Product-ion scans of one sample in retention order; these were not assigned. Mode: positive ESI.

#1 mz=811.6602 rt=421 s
[86.0974,3] / [124.9996,8] / [184.0725,100] / [185.0755,42] / [524.3687,3] / [525.3730,3] / [808.9999,17]

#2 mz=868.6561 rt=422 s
[184.0730,11] / [810.5996,100] / [868.6530,17]

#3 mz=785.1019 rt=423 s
[124.9999,3] / [184.0732,100] / [185.0768,8] / [760.5851,11] / [761.5929,9] / [782.5698,12] / [783.5713,10]

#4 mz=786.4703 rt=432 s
[86.0978,4] / [125.0002,9] / [184.0731,100] / [184.8500,3] / [184.9628,7] / [185.0695,2] / [185.1676,3] / [502.3291,3] / [506.3596,3] / [524.3704,9] / [603.5352,3] / [784.0787,24]

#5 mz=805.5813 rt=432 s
[59.0623,3] / [184.0724,14] / [195.0354,10] / [253.0892,34] / [254.0909,9] / [502.3265,6] / [506.3603,4] / [603.5352,2] / [611.5881,4] / [663.4315,4] / [746.5490,2] / [747.6078,29] / [760.5632,3] / [774.6162,3] / [782.5810,3] / [786.6079,10] / [787.6055,2] / [805.5751,100]

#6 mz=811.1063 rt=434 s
[124.9985,3] / [184.0727,100] / [185.0752,5] / [750.4976,2] / [786.6050,12] / [787.6049,9] / [808.5787,12] / [809.5820,10] / [811.0998,6]

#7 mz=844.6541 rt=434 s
[184.0737,11] / [786.5997,100] / [844.6492,18]

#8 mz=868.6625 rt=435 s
[184.0725,10] / [810.6008,100]

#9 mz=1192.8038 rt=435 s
[184.0728,3] / [259.1683,22] / [534.5262,3] / [552.5327,2] / [760.5848,2] / [786.5983,16] / [787.6008,6] / [812.6152,12] / [813.6019,3] / [813.6248,4] / [897.5848,3] / [989.5632,2] / [1007.5869,11] / [1045.6439,2] / [1063.6532,15] / [1119.7140,10] / [1175.7643,5] / [1192.8016,100]

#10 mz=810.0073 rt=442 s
[124.9993,2] / [184.0728,100] / [185.0775,2] / [626.5197,2] / [626.5714,3] / [750.5627,3] / [807.6464,2]

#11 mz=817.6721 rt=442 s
[184.0731,34] / [465.3429,2] / [758.5237,2] / [759.5692,6] / [759.6369,100] / [817.6788,61]

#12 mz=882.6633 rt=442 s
[184.0726,11] / [823.6368,3] / [824.6197,100]

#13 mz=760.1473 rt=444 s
[124.9997,3] / [184.0731,100] / [185.0758,5] / [741.6235,2]

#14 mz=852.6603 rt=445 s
[184.0727,11] / [794.6039,100] / [852.6475,38]

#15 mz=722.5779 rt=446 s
[579.5320,9] / [580.5365,16] / [581.5413,100]

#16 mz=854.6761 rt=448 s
[184.0733,11] / [796.6197,100] / [854.6758,16]

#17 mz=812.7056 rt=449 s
[86.0974,2] / [124.9998,5] / [184.0732,100] / [185.0762,29] / [794.6599,11] / [810.0466,10]

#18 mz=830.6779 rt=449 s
[184.0736,13] / [772.6204,100] / [830.6675,36]

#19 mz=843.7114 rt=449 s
[184.0734,18] / [785.5798,2] / [785.6526,100] / [843.7032,18]

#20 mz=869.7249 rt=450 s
[184.0736,17] / [811.5831,3] / [811.6683,100] / [869.7195,15]

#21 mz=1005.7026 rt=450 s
[184.0733,12] / [810.6005,3] / [811.5958,10] / [811.6678,100] / [1005.6979,24]

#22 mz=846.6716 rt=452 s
[184.0734,10] / [788.6140,100] / [846.6666,15]

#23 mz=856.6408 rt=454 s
[184.0733,13] / [796.6321,1] / [797.5093,1] / [797.6193,1] / [798.6274,26] / [856.6420,100]

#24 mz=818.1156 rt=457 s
[184.0738,53] / [185.0768,8] / [186.0774,3] / [638.5952,3] / [759.5715,39] / [759.6335,34] / [760.5856,100] / [762.5680,3] / [777.5491,3] / [788.6033,3] / [799.6721,11] / [800.6658,3] / [801.6844,3] / [814.6378,11]

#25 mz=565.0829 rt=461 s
[116.9689,3] / [195.0365,24] / [268.9544,4] / [310.9974,6] / [329.0102,14] / [353.0412,2] / [371.0568,100] / [565.0900,11]

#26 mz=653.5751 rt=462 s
[59.0629,27] / [60.0648,4] / [313.2716,3] / [337.2798,3] / [339.2903,2] / [340.2932,3] / [575.4868,16] / [575.5419,1] / [653.5724,100]

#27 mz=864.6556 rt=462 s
[184.0733,13] / [804.5266,1] / [806.5726,11] / [864.6488,100]

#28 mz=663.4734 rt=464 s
[327.0789,3] / [383.1408,5] / [439.2034,25] / [495.2662,84] / [551.3281,82] / [607.3906,100]

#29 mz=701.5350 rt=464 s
[59.0627,46] / [184.0732,6] / [616.4957,2] / [641.4993,2] / [641.5225,1] / [665.5817,2] / [701.5316,100]

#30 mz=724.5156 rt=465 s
[59.0630,4] / [60.0698,2] / [479.3725,2] / [496.2670,2] / [551.3090,2] / [551.3305,1] / [552.3414,4] / [591.4898,2] / [607.3949,2] / [608.3879,3] / [608.4039,2] / [642.5135,35] / [651.4402,2] / [663.4879,1] / [664.4505,14] / [664.4756,6] / [665.4644,2] / [724.5178,100]

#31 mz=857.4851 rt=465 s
[184.0737,17] / [195.0349,9] / [799.6679,100] / [857.4840,15]

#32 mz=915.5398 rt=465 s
[59.0634,4] / [184.0716,2] / [195.0360,12] / [253.0901,37] / [721.5042,100] / [833.6265,4] / [833.6658,3] / [857.4930,8] / [857.5338,3] / [857.6617,5] / [915.5457,5]

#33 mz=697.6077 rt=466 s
[59.0612,6] / [282.3063,6] / [559.4095,17] / [580.5267,26] / [580.5663,13] / [582.5455,58] / [615.4863,66] / [679.5930,5] / [686.4554,9] / [697.6077,100]

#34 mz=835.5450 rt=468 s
[184.0730,10] / [217.0177,8] / [641.5117,66] / [652.5397,3] / [652.6006,47] / [776.5921,100] / [777.6153,4] / [835.5546,23]

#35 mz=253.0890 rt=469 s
[59.0631,43] / [88.9373,2] / [114.9529,3] / [116.9685,63] / [134.9789,5] / [152.9889,2] / [195.0366,100] / [253.0898,11]

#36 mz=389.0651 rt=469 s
[116.9682,26] / [134.9787,4] / [195.0361,100] / [371.0531,19] / [389.0628,7]

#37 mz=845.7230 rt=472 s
[184.0735,19] / [787.6663,100] / [845.7191,13]

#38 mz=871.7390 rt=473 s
[184.0736,17] / [813.6832,100] / [871.7375,12]

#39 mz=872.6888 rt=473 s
[184.0736,16] / [813.6805,8] / [814.6842,100]

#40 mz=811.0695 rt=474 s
[184.0731,29] / [264.2685,25] / [282.2781,3] / [612.6107,10] / [626.5828,12] / [627.5878,59] / [628.5886,4] / [630.6210,35] / [648.6230,6] / [750.5721,12] / [751.5767,100] / [752.5920,6] / [786.6119,4] / [787.6731,4] / [788.6716,2] / [792.6705,88] / [793.6751,5] / [808.6103,3]

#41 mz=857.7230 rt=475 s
[184.0738,18] / [799.6686,100] / [857.7189,15]

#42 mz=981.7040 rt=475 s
[184.0739,14] / [787.6002,2] / [787.6696,100] / [981.6998,24]

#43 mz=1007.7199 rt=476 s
[184.0738,12] / [813.6849,100] / [1007.7108,23]

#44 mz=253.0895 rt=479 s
[59.0633,42] / [88.9372,2] / [114.9518,2] / [116.9683,66] / [134.9789,6] / [152.9895,2] / [195.0377,100] / [253.0918,10]

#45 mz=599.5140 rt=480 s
[59.0640,26] / [195.0431,1] / [313.2758,45] / [551.4651,2] / [551.5043,51] / [564.5062,17] / [599.5183,100]

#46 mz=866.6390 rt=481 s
[184.0742,62] / [195.0364,6] / [785.3179,3] / [806.4604,4] / [808.5864,100] / [863.8942,3]

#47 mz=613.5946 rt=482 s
[313.2747,47] / [314.2784,46] / [339.2903,43] / [340.2940,54] / [577.5178,2] / [578.5217,100] / [596.5339,11]

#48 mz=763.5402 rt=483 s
[116.9675,5] / [184.0729,100] / [185.0751,18] / [195.0365,99]

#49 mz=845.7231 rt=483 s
[184.0739,20] / [786.5968,2] / [787.5927,8] / [787.6671,100] / [845.7195,21]

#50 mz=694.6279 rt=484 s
[100.1131,7] / [579.5349,100] / [634.4849,3] / [694.6331,14]

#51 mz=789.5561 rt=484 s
[184.0740,100] / [185.0769,17] / [186.0775,5] / [195.0366,42] / [771.6588,3] / [787.1344,3] / [789.5591,8]

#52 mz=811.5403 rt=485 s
[184.0738,80] / [185.0783,3] / [217.0185,40] / [262.2545,7] / [263.2558,6] / [613.6096,6] / [617.5101,100] / [628.5325,3] / [628.5927,13] / [630.6216,8] / [631.6193,25] / [652.5996,3] / [750.5845,5] / [752.5898,28] / [787.6682,4] / [793.6735,62] / [809.6547,16] / [811.5313,37]

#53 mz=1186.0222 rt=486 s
[591.4937,40] / [617.5100,100] / [1186.0183,37]

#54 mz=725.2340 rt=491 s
[59.0623,14] / [195.0377,5] / [327.2170,2] / [427.0184,11] / [445.0162,5] / [542.4918,2] / [603.0231,4] / [621.0397,12] / [621.0666,2] / [643.5252,50] / [664.9929,2] / [665.0178,6] / [666.4785,4] / [725.2306,100]

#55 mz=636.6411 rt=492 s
[59.0625,18] / [59.0864,2] / [195.0323,2] / [247.2374,1] / [264.2638,6] / [337.2776,9] / [339.2859,13] / [554.4778,3] / [601.5225,27] / [618.6111,16] / [618.6385,1] / [619.5305,4] / [619.5505,1] / [636.6389,100]

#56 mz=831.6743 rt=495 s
[184.0734,100] / [633.6396,13] / [650.6214,8] / [651.6429,35] / [668.6476,12] / [669.6528,46] / [669.6805,7] / [773.6113,8] / [773.6452,16] / [801.6898,7] / [813.6918,66] / [823.6514,7] / [823.6711,9] / [824.6571,10] / [825.6699,9] / [826.6861,11] / [827.6748,9] / [827.7018,6]

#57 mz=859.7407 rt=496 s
[184.0732,17] / [801.6868,100] / [859.7347,18]

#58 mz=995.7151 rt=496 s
[184.0725,13] / [801.6816,100] / [995.7136,23]

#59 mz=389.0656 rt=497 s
[116.9685,26] / [134.9776,4] / [195.0372,100] / [371.0582,18] / [389.0701,5]

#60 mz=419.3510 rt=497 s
[57.0741,23] / [71.0868,18] / [107.0495,93] / [121.0670,14] / [149.0226,49] / [149.0583,76] / [167.0291,12] / [167.0699,30] / [195.0305,24] / [275.1744,27] / [314.9832,12] / [332.9900,13] / [384.3166,9] / [419.3484,100]

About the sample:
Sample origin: Homo sapiens
Study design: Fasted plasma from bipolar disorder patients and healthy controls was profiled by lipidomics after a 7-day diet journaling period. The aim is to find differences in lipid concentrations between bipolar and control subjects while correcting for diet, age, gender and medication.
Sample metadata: method: positive mode QTOF; material: fasted plasma; clinical group: bipolar disorder (type I)
Dataset: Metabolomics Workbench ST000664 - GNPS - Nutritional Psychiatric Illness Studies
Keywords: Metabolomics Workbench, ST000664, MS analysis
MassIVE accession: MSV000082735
